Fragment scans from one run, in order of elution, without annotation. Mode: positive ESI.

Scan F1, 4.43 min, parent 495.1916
strong (>30%): 439.1480
medium (5-30%): 369.2267

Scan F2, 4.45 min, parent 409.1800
strong (>30%): 377.1118 331.1473
medium (5-30%): 352.0459 353.0640 391.1916 351.0886 245.1256

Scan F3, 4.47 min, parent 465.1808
strong (>30%): 433.1141 387.1743
medium (5-30%): 409.1248
weak (<5%): 331.1288

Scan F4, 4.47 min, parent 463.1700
strong (>30%): 407.1030
medium (5-30%): 463.1659 351.0401 275.0087

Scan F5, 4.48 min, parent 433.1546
strong (>30%): 377.1282
medium (5-30%): 321.0644 347.1277
weak (<5%): 388.2313 387.2506 147.0212

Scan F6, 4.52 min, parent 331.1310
strong (>30%): 275.0538 174.9833 231.0534
medium (5-30%): 83.0911 227.0440 181.1004
weak (<5%): 101.1079 313.2760

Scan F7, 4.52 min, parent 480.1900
strong (>30%): 463.1657 407.1029 179.0470
medium (5-30%): 480.1950 424.1369 423.1391 351.0363 331.1234
weak (<5%): 352.7582 205.8563

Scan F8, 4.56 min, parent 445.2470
strong (>30%): 429.0806 427.3386
medium (5-30%): 178.0863 387.4298 428.2057 227.1972 305.2724 183.1943 385.1180 388.2952

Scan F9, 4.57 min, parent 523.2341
strong (>30%): 465.1221
medium (5-30%): 463.1995 505.4753
weak (<5%): 385.1848 163.1463 506.4799 485.2422 295.0054

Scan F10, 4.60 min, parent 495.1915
strong (>30%): 439.1831
medium (5-30%): 369.1901

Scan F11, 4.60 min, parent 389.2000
strong (>30%): 333.1367
medium (5-30%): 332.1344 389.1994
weak (<5%): 331.1313 277.0738

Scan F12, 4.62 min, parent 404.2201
strong (>30%): 387.0167
medium (5-30%): 349.0378 369.2814 330.2434 359.3227 341.3765 353.2592 347.9648 191.1648 358.3368

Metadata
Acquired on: LTQ Velos ETD
Sample: method: lipidomics LC-MS/MS positive mode; run type: pooled QC
Study: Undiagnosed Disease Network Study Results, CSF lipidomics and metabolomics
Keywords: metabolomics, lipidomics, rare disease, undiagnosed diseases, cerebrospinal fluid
